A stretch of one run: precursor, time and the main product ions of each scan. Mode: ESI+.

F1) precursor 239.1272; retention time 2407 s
59.0498,49; 81.0704,3; 89.0601,3; 91.0546,5; 95.0858,4; 103.0755,3; 105.0337,100; 106.0370,6; 123.0440,3; 151.0387,17; 163.0750,94; 164.0783,9; 166.0363,4; 169.1009,3; 175.0417,3; 180.0338,7; 187.0417,7; 192.0430,3; 196.0201,3; 196.0469,12; 209.0441,4; 211.0447,4

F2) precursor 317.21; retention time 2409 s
60.0451,2; 116.0706,4; 119.0855,5; 131.0853,2; 173.1321,6; 174.1355,2; 187.0750,3; 189.0905,3; 201.1269,5; 215.1061,3; 227.1424,6; 239.1424,11; 240.1458,2; 241.1581,2; 257.1530,6; 258.1603,2; 285.0386,3; 287.1634,9; 299.0542,100; 299.1999,2; 300.0576,17; 317.2096,3

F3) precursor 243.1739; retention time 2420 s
56.9655,2; 81.0704,3; 83.0860,2; 84.9602,2; 95.0859,4; 109.1013,2; 159.0802,2; 161.0117,5; 161.1320,3; 161.9799,3; 173.0958,100; 174.0991,11; 179.9809,4; 179.9903,11; 180.0798,3; 187.1114,8; 201.1271,3; 203.0589,3; 213.1271,4; 225.1270,6; 225.1636,2; 243.1738,99

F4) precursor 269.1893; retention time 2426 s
56.9655,4; 81.0703,4; 95.0858,6; 109.1013,4; 130.9472,5; 132.9629,5; 148.9577,8; 157.0645,9; 171.0801,6; 187.0603,7; 196.0657,44; 199.1113,40; 200.1146,5; 205.0710,86; 206.0691,4; 213.1269,12; 227.1425,9; 228.2317,12; 241.1581,11; 243.1739,17; 244.1773,4; 269.1893,100

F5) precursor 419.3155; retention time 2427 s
57.0706,17; 71.0861,37; 81.0703,2; 85.1016,18; 86.0605,3; 86.0968,4; 91.0546,3; 93.0701,1; 95.0858,2; 108.0445,20; 119.0491,53; 120.0524,3; 149.0230,100; 150.0262,8; 155.0101,2; 159.1165,1; 209.0441,4; 285.1846,3; 297.1816,4; 342.2995,1; 366.3001,3; 384.3100,3

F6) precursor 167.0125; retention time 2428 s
56.9655,1; 84.0118,2; 84.9601,100; 93.9844,3; 102.0222,3; 102.9705,28; 107.0857,2; 111.0207,3; 120.9808,6; 121.1012,1; 124.0869,2; 125.9862,13; 143.9966,3; 149.0231,2; 149.0959,1

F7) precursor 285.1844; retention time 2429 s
157.0644,5; 171.0800,2; 187.1112,2; 197.0955,3; 199.1112,21; 200.1145,3; 211.1112,8; 212.1198,3; 213.1270,6; 215.1062,3; 225.1268,16; 226.1296,2; 229.1217,5; 238.1345,3; 239.1424,6; 243.1375,3; 243.1737,3; 252.1503,2; 257.1892,5; 267.1735,35; 268.1769,7; 285.1840,100

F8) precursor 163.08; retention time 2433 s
57.0706,9; 69.0341,1; 73.0289,1; 82.0143,68; 83.0860,4; 89.0601,25; 91.0546,1; 93.0702,1; 100.0246,100; 101.0963,2; 105.0337,57; 106.0370,3; 107.0704,4; 107.0857,2; 117.0699,2; 118.0349,8; 119.0541,3; 121.1010,1; 123.0403,14; 141.0504,2; 145.0170,1; 145.0646,5

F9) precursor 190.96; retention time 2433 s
59.0498,9; 82.0142,4; 100.0245,4; 103.9558,2; 105.9631,7; 108.9043,84; 110.0087,35; 119.0177,2; 119.0489,2; 121.0283,2; 121.9661,2; 128.0190,51; 135.1164,2; 145.1008,2; 146.0294,2; 149.0230,100; 149.9303,84; 149.9523,4; 150.0262,12; 151.0347,5; 167.9411,2; 173.0957,3

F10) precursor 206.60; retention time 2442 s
56.9654,1; 73.0653,3; 81.0702,1; 84.9601,100; 95.0858,2; 102.9704,25; 105.0699,2; 115.9641,2; 119.0855,1; 120.9808,5; 122.0962,1; 125.9861,49; 133.1008,1; 143.9965,12; 147.1162,1; 149.0230,2; 150.0263,5; 154.0640,2; 161.1319,1; 162.0615,1; 163.0691,2; 167.0124,2

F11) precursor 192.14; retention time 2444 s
59.0498,9; 82.0142,7; 86.9930,4; 100.0245,11; 100.0759,3; 105.0034,3; 107.9600,4; 108.9043,4; 110.0088,72; 111.0092,7; 119.0177,6; 119.0491,60; 120.0524,4; 128.0190,100; 129.0194,10; 133.1009,3; 135.1165,3; 146.0294,4; 147.1165,3; 151.0348,9; 174.0546,3; 192.1377,82

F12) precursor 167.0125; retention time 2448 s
56.9655,1; 84.0117,2; 84.9600,100; 93.0701,3; 93.9843,2; 102.0220,3; 102.9704,29; 107.0856,1; 111.0206,3; 120.9807,7; 121.1011,2; 124.0868,2; 125.9861,14; 143.9964,4; 149.0230,1; 149.0957,1

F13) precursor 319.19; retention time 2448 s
60.0451,100; 61.0484,3; 67.0548,3; 69.0705,2; 74.0606,2; 81.0703,4; 83.0860,3; 95.0858,5; 97.1014,2; 109.1013,2; 241.1582,3; 252.2678,5; 254.2838,2; 259.1688,3; 264.2679,6; 265.2521,2; 270.2785,7; 282.2784,37; 283.1684,2; 283.2818,12; 300.2889,24; 301.2922,7

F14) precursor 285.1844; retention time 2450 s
157.0645,4; 171.0801,2; 183.0802,2; 187.1114,2; 197.0959,3; 199.1114,20; 200.1147,3; 211.1113,7; 212.1198,3; 213.1270,6; 225.1269,15; 226.1299,2; 229.1218,4; 231.1378,2; 238.1346,3; 239.1425,5; 243.1375,3; 252.1501,2; 257.1895,3; 267.1737,38; 268.1771,7; 285.1842,100

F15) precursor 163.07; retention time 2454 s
57.0706,8; 59.0498,1; 73.0289,1; 73.0653,1; 82.0142,66; 83.0860,3; 89.0600,18; 100.0245,100; 101.0962,2; 105.0336,47; 106.0370,3; 107.0704,4; 107.0855,2; 110.0490,1; 117.0698,1; 118.0349,7; 119.0540,2; 121.1009,1; 123.0402,18; 141.0505,2; 145.0169,1; 145.0645,3

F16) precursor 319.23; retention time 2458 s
60.0451,100; 61.0484,4; 67.0549,3; 81.0703,5; 83.0860,3; 95.0858,7; 109.1012,3; 189.0906,5; 233.1531,3; 241.1580,6; 252.2680,4; 259.1688,7; 264.2680,6; 270.2786,8; 282.2784,37; 283.1688,5; 283.2818,12; 300.2889,26; 301.1792,3; 301.2154,3; 301.2925,8; 319.2253,5

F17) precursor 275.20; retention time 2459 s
67.0549,28; 79.0548,29; 81.0704,50; 93.0702,41; 95.0859,57; 99.9873,49; 105.0701,33; 109.1012,38; 119.0855,40; 121.1011,33; 123.1168,31; 133.1009,39; 147.1166,48; 159.1166,34; 161.1322,33; 201.1268,40; 229.1217,37; 233.1531,48; 235.1687,58; 257.1529,39; 257.1896,43; 275.1999,100

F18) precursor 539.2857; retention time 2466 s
69.0704,3; 72.0813,17; 86.0968,37; 104.1072,2; 119.0491,2; 136.0754,100; 137.0787,5; 184.0730,4; 185.1644,28; 190.1222,4; 204.1379,3; 213.1592,15; 235.1435,44; 236.1470,4; 249.1591,43; 250.1624,5; 263.1383,16; 277.1539,14; 299.1382,57; 300.1417,7; 303.2059,5; 327.1326,13

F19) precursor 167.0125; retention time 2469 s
84.0117,3; 84.9600,100; 93.0701,2; 93.9843,5; 102.0221,5; 102.9704,30; 107.0856,2; 111.0206,4; 120.9807,7; 121.1011,2; 124.0868,3; 125.9861,16; 143.9964,4; 149.0229,2; 149.0956,1

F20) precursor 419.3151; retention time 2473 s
57.0706,17; 69.0341,5; 71.0861,37; 81.0704,3; 83.0495,1; 85.1016,20; 95.0857,4; 108.0445,15; 109.0648,1; 119.0491,100; 120.0524,8; 129.0544,3; 149.0230,100; 150.0263,5; 155.0101,3; 268.1686,4; 306.1369,4; 319.1933,3; 324.1471,1; 378.1572,15; 379.1606,2; 396.1687,11

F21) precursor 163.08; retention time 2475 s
57.0706,10; 59.0498,1; 69.0340,2; 73.0290,2; 82.0142,67; 83.0859,4; 85.0288,2; 89.0600,24; 100.0245,100; 101.0962,2; 105.0336,60; 106.0370,3; 107.0704,5; 107.0856,2; 117.0698,2; 118.0349,7; 119.0178,1; 119.0540,3; 123.0402,13; 141.0504,1; 145.0168,2; 145.0643,5

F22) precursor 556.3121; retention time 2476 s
72.0814,19; 86.0968,37; 136.0755,100; 137.0789,7; 185.1646,34; 190.1225,3; 213.1594,23; 235.1436,60; 236.1471,7; 249.1592,53; 250.1629,6; 263.1385,42; 264.1419,3; 275.1243,4; 277.1543,29; 299.1384,74; 300.1420,10; 303.2063,8; 327.1328,40; 328.1358,5; 331.2005,9; 381.1805,3

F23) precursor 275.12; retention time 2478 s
81.0703,59; 93.0702,44; 95.0857,85; 99.9872,100; 105.0701,51; 107.0856,42; 109.1013,71; 119.0855,46; 121.1011,48; 133.1008,94; 159.1164,77; 171.0323,39; 173.1321,46; 183.1166,68; 187.1113,42; 197.1317,53; 201.1268,57; 229.1219,65; 235.1684,39; 239.1788,88; 257.1527,82; 257.1895,91

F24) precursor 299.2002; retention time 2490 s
81.0703,46; 95.0857,46; 109.1013,30; 121.1011,33; 133.1010,23; 169.1008,24; 179.0697,24; 183.1165,47; 195.1163,28; 197.1321,35; 211.1111,29; 213.0902,24; 225.1270,24; 235.1325,44; 239.1427,25; 251.1788,30; 253.1943,33; 255.1737,25; 281.1528,46; 281.1890,51; 284.0674,38; 299.1996,100

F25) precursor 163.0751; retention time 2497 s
57.0706,11; 69.0341,2; 73.0289,2; 82.0143,65; 83.0860,4; 85.0289,2; 89.0601,24; 93.0702,2; 100.0246,100; 101.0963,2; 105.0337,56; 106.0370,2; 107.0705,4; 107.0857,3; 117.0700,3; 118.0350,8; 119.0541,3; 123.0403,15; 141.0507,2; 145.0171,2; 145.0646,5; 163.0750,32

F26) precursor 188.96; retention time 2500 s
84.9602,2; 88.9530,1; 97.1015,1; 103.9558,2; 106.9047,99; 119.0856,2; 121.9662,2; 125.0961,2; 133.1011,1; 136.0643,1; 143.0852,1; 145.0694,1; 145.1009,1; 147.9308,100; 148.9342,1; 149.0231,60; 153.0905,1; 165.9414,3; 173.0834,2; 188.9574,2

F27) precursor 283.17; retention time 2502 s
56.9655,4; 69.0341,4; 81.0704,4; 91.0546,3; 93.0702,3; 95.0859,5; 109.1013,3; 119.0491,100; 120.0525,9; 140.9856,5; 158.9963,6; 179.0013,3; 195.1164,3; 197.0119,3; 197.0956,4; 213.0906,7; 215.1060,3; 223.1113,7; 223.1479,3; 265.1581,15; 265.1946,4; 283.1686,20

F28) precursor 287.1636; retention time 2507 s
63.0002,3; 69.0705,12; 81.0703,3; 94.0417,3; 95.0859,3; 98.9844,5; 109.1013,3; 111.1169,11; 123.1167,3; 124.9997,3; 145.1008,4; 149.0958,3; 222.9908,3; 227.1423,3; 231.1376,3; 244.1405,3; 268.1770,3; 269.0438,20; 269.1528,100; 270.0473,3; 270.1562,16; 287.1638,3

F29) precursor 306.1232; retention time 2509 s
69.0705,5; 81.0703,4; 95.0858,3; 109.1014,5; 121.1012,3; 144.9804,7; 158.9961,10; 195.0547,4; 235.0960,3; 243.1740,3; 245.1893,100; 246.1927,30; 259.1684,7; 262.0854,4; 269.1889,4; 271.0857,6; 272.0706,3; 273.0753,3; 287.2004,6; 288.2036,3; 289.0963,24; 290.1000,4

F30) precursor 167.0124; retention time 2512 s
84.0117,2; 84.9601,100; 93.9843,2; 102.0221,3; 102.9704,27; 107.0856,2; 111.0206,3; 120.9807,6; 121.1011,2; 124.0868,2; 125.9861,14; 143.9964,3; 149.0230,2; 149.0958,1

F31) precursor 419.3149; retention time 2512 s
57.0706,19; 60.0451,13; 67.0549,3; 69.0705,3; 71.0861,34; 81.0703,4; 85.1016,21; 91.0544,3; 95.0857,5; 108.0445,18; 109.1012,4; 119.0491,27; 149.0230,100; 150.0262,7; 155.0099,4; 264.2679,4; 267.1736,4; 282.2777,8; 300.2888,3; 309.0638,4; 319.1935,5; 337.2033,3

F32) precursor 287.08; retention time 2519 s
63.0002,2; 69.0704,6; 81.0703,2; 94.0415,2; 95.0857,3; 98.9843,2; 109.1012,2; 111.1168,7; 145.1008,2; 149.0956,2; 160.9762,2; 217.1221,2; 222.9909,2; 227.1425,3; 231.1371,2; 241.1580,2; 259.0859,2; 269.0436,13; 269.1527,100; 270.0470,2; 270.1562,16; 287.0799,16

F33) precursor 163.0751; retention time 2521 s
57.0705,9; 73.0653,1; 82.0142,66; 83.0859,4; 89.0600,21; 93.0700,1; 100.0245,100; 101.0962,2; 105.0336,50; 106.0369,3; 107.0703,3; 107.0855,2; 110.0488,1; 117.0699,2; 118.0348,7; 119.0539,2; 121.0646,1; 121.1010,1; 123.0401,16; 141.0505,2; 145.0643,3; 163.0748,29

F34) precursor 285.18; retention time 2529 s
95.0858,2; 147.0801,3; 160.9761,2; 161.0594,2; 173.0594,6; 187.0750,4; 187.1114,3; 197.0957,3; 199.1112,2; 200.0827,2; 205.1217,2; 215.1062,100; 216.1094,13; 225.1269,3; 226.2523,3; 229.1217,11; 230.1246,2; 243.1374,6; 243.1737,3; 257.1893,8; 267.1736,6; 285.1841,34

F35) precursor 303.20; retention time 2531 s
69.0705,1; 111.1169,2; 147.0801,2; 173.0594,4; 187.0750,2; 197.0956,1; 200.0828,1; 205.1219,3; 215.1062,100; 216.1095,14; 229.1218,8; 230.1247,1; 239.1788,1; 243.1375,4; 243.1740,2; 257.1895,2; 267.1737,2; 285.1842,25; 286.1876,5; 287.0807,5

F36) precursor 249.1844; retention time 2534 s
83.0496,5; 84.9601,8; 95.0858,4; 118.0777,19; 119.0855,3; 125.9861,6; 133.1009,7; 150.0673,13; 160.1244,8; 161.0957,100; 162.0990,10; 176.1194,6; 184.9693,10; 187.0875,5; 189.0906,4; 196.0931,5; 199.0254,6; 203.1062,6; 203.1427,8; 231.1011,8; 231.1375,17; 249.1833,4

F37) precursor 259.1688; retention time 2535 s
95.0858,6; 136.9308,24; 147.0324,4; 154.9413,100; 171.0800,7; 172.9425,12; 172.9518,82; 173.0482,7; 177.9478,6; 177.9572,34; 189.0906,21; 190.9623,9; 191.0586,24; 194.0535,6; 195.9582,10; 195.9677,30; 199.1112,6; 201.1268,12; 219.0535,24; 229.1582,11; 241.1581,17; 259.1686,37

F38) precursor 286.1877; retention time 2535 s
69.0704,5; 111.1169,4; 173.0593,7; 187.0750,4; 197.0956,4; 199.1112,7; 213.1270,5; 215.1061,100; 216.1094,31; 225.1268,11; 226.1299,4; 226.2522,5; 229.1217,11; 230.1249,4; 243.1374,5; 254.1658,4; 257.1893,5; 267.1736,13; 268.1770,7; 269.0437,7; 269.1529,14; 286.1875,23

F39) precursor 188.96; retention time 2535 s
88.9529,1; 97.1015,2; 103.9558,1; 106.9047,100; 121.9661,1; 125.0960,2; 147.9308,97; 148.9336,1; 149.0230,53; 165.9413,3; 173.0835,2; 188.9573,3

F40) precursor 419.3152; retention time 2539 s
57.0706,15; 71.0861,38; 81.0703,2; 85.1016,22; 95.0858,4; 108.0445,18; 119.0491,24; 149.0230,100; 150.0262,4; 155.0100,3; 209.0438,2; 227.1428,3; 241.1580,3; 255.1727,2; 269.1892,20; 285.0746,2; 299.0902,2; 301.2155,2; 311.0902,4; 319.1931,2; 361.1816,3; 375.1977,8

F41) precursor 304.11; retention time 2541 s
69.0705,3; 111.1169,3; 147.0801,3; 173.0593,5; 187.0749,3; 197.0954,2; 200.0827,1; 203.1063,1; 205.1219,2; 215.1061,100; 216.1094,23; 229.1218,8; 230.1247,2; 243.1375,4; 243.1738,1; 245.1893,6; 257.1894,4; 267.1737,4; 268.1770,1; 285.1841,22; 286.1875,7; 287.0807,3

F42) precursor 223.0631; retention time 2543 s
56.9655,3; 95.0859,1; 113.9638,1; 141.9583,1; 149.0230,100; 150.0263,6; 171.0744,3; 177.0542,12; 180.0797,10; 189.0849,2; 209.0111,2; 223.0633,2

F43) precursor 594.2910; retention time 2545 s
72.0813,22; 73.0474,14; 86.0968,52; 136.0754,100; 146.0596,16; 174.0545,54; 181.0967,53; 185.1645,49; 191.0812,14; 202.0491,23; 213.1588,20; 235.1434,23; 249.1587,13; 263.1388,7; 269.1269,6; 285.0088,8; 290.1487,20; 304.1648,42; 318.1435,7; 332.1588,14; 354.1434,9; 382.1378,23

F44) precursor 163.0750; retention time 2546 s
57.0706,9; 73.0289,1; 73.0653,1; 82.0142,65; 83.0859,3; 89.0600,20; 91.0546,2; 100.0245,100; 101.0962,1; 105.0336,46; 106.0369,3; 107.0704,3; 107.0856,2; 117.0699,2; 118.0348,7; 119.0540,2; 121.1011,1; 123.0402,18; 141.0504,2; 145.0168,1; 145.0645,4; 163.0749,25

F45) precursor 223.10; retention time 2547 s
56.9655,3; 59.0498,1; 93.0701,1; 95.0858,1; 113.9636,4; 137.9637,1; 141.9583,4; 149.0229,100; 150.0262,6; 150.0508,1; 171.0743,4; 177.0541,12; 178.0574,1; 180.0796,14; 189.0849,3; 207.0316,1; 209.0110,4

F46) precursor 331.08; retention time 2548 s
81.0703,2; 91.0545,9; 95.0858,2; 98.9844,6; 109.1013,2; 119.0854,2; 149.0229,4; 173.1322,3; 181.0490,3; 201.1268,2; 253.1581,2; 267.1733,2; 271.1323,2; 272.0670,6; 281.1529,2; 285.1842,3; 287.0906,2; 298.0421,2; 298.1510,11; 299.0541,100; 299.1537,2; 300.0574,16

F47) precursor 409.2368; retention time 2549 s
81.0703,73; 91.0545,100; 93.0702,93; 95.0858,71; 105.0699,68; 117.0699,79; 119.0855,61; 121.0647,64; 157.1011,58; 159.1165,68; 169.1009,63; 171.1164,74; 183.1165,83; 195.1169,63; 197.1319,70; 209.1321,90; 211.1477,61; 221.1321,59; 223.1476,65; 225.1629,71; 267.1736,58; 285.1840,75

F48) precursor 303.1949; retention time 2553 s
60.0451,5; 69.0705,5; 95.0858,3; 111.1169,6; 147.0802,3; 173.0594,5; 187.0749,3; 205.1218,3; 215.1062,100; 216.1095,13; 225.1269,5; 229.1218,8; 243.1375,5; 243.1740,3; 255.1738,7; 257.1895,5; 267.1737,18; 268.1770,3; 284.2939,6; 285.1841,37; 286.1877,7; 303.1944,3

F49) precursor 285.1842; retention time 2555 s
171.0801,3; 183.0801,5; 185.0958,3; 187.1113,3; 197.0957,20; 199.1113,18; 201.1270,4; 211.1113,9; 213.1270,12; 215.1062,7; 215.1424,3; 225.1268,30; 226.1300,4; 229.1217,4; 238.1346,3; 239.1425,7; 243.1375,3; 254.1659,13; 255.1728,3; 267.1736,47; 268.1771,8; 285.1842,100

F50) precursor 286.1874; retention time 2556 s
171.0800,9; 183.0801,12; 185.0957,7; 197.0957,48; 198.0989,15; 199.1113,39; 200.1145,15; 201.1269,8; 211.1113,20; 213.1270,26; 214.1302,9; 215.1062,16; 225.1268,64; 226.1300,26; 229.1217,10; 238.1346,7; 239.1425,16; 254.1658,28; 255.1703,14; 267.1736,91; 268.1770,46; 286.1874,100

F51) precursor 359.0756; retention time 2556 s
60.0452,1; 81.0704,2; 91.0546,3; 95.0858,3; 102.0552,2; 109.1013,2; 120.0654,1; 149.0233,1; 163.0753,1; 194.0443,1; 268.1689,6; 269.1897,2; 285.1845,1; 299.2001,1; 309.0385,10; 310.0414,2; 317.1233,2; 323.1574,2; 327.0487,100; 328.0523,15; 341.0642,5; 341.0929,3

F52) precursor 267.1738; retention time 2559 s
56.9655,3; 81.0703,3; 83.0860,4; 93.0702,3; 95.0858,7; 98.9844,11; 173.0961,4; 187.0147,13; 196.0201,36; 197.0957,100; 197.1316,4; 198.0990,12; 203.0281,4; 205.0252,4; 205.1583,7; 211.1113,15; 212.0333,5; 215.1426,50; 225.1269,10; 233.1531,8; 239.1428,3; 267.1737,74

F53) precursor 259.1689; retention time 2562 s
56.9655,6; 69.0705,6; 136.9309,27; 146.0486,9; 154.9414,100; 171.1166,6; 172.9427,13; 172.9520,86; 173.0482,11; 177.9481,5; 177.9572,31; 189.0907,59; 190.0937,8; 190.9624,9; 191.0587,25; 195.9584,9; 195.9679,27; 199.1114,7; 210.0176,7; 219.0537,24; 241.1582,31; 259.1686,48

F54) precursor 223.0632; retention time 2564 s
95.0858,1; 113.9637,3; 137.9637,1; 141.9583,3; 149.0230,100; 150.0263,6; 171.0743,1; 177.0542,12; 178.0576,1; 180.0797,3; 209.0111,1; 223.0623,2

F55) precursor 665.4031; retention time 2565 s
109.1012,2; 147.0802,4; 171.1164,2; 181.1007,5; 183.1165,3; 195.1163,3; 199.1114,4; 209.0440,2; 225.1632,5; 227.1785,2; 229.1942,2; 241.1944,3; 251.1788,21; 252.1821,3; 253.1943,4; 269.1893,20; 270.1924,3; 271.2049,3; 287.1997,11; 297.1837,2; 315.1945,100; 316.1980,15

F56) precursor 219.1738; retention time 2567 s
57.0706,2; 67.0548,10; 69.0704,2; 81.0704,4; 89.0601,3; 107.0857,2; 109.1013,100; 110.1046,6; 119.0855,2; 131.0854,2; 136.9308,4; 145.1009,3; 149.1322,2; 154.9413,16; 159.1166,2; 161.1320,2; 172.9519,12; 173.1321,2; 177.9572,2; 191.0588,2; 201.1632,3; 219.1739,9

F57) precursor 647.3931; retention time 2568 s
147.0802,5; 173.1323,5; 181.1010,6; 183.1165,4; 184.0730,3; 195.1165,4; 199.1112,5; 201.1270,7; 225.1632,5; 227.1792,4; 229.1950,3; 241.1946,4; 251.1789,28; 252.1826,4; 253.1939,5; 269.1892,25; 270.1922,6; 271.2049,3; 287.1997,13; 297.1847,3; 315.1945,100; 316.1980,14

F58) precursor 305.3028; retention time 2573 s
58.0659,18; 59.0692,1; 69.0705,1; 91.0546,75; 92.0580,9; 199.1116,1; 212.2369,65; 213.2403,19; 214.2436,1; 245.1895,2; 269.1893,2; 273.0753,1; 287.2004,2; 305.3025,100

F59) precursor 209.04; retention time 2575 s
56.9655,2; 59.0498,1; 84.9601,91; 85.9635,3; 86.9561,1; 102.9705,21; 107.0857,1; 120.9808,4; 125.9861,36; 126.9894,2; 143.9965,9; 145.0091,3; 149.0231,3; 151.0384,2; 168.0766,1; 179.0335,2; 181.0491,4; 195.0284,8; 209.0440,100

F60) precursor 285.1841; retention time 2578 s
171.0800,3; 183.0799,5; 187.1113,3; 197.0956,9; 199.1112,15; 200.1144,2; 201.1269,3; 211.1110,7; 213.1268,10; 215.1061,7; 225.1267,28; 226.1298,4; 229.1217,4; 238.1344,3; 239.1423,7; 243.1374,4; 254.1657,11; 255.1725,3; 257.1892,4; 267.1735,40; 268.1769,7; 285.1840,100

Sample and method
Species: Aspergillus wentii
MS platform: Q Exactive
Dataset: FAC-MS A terreus
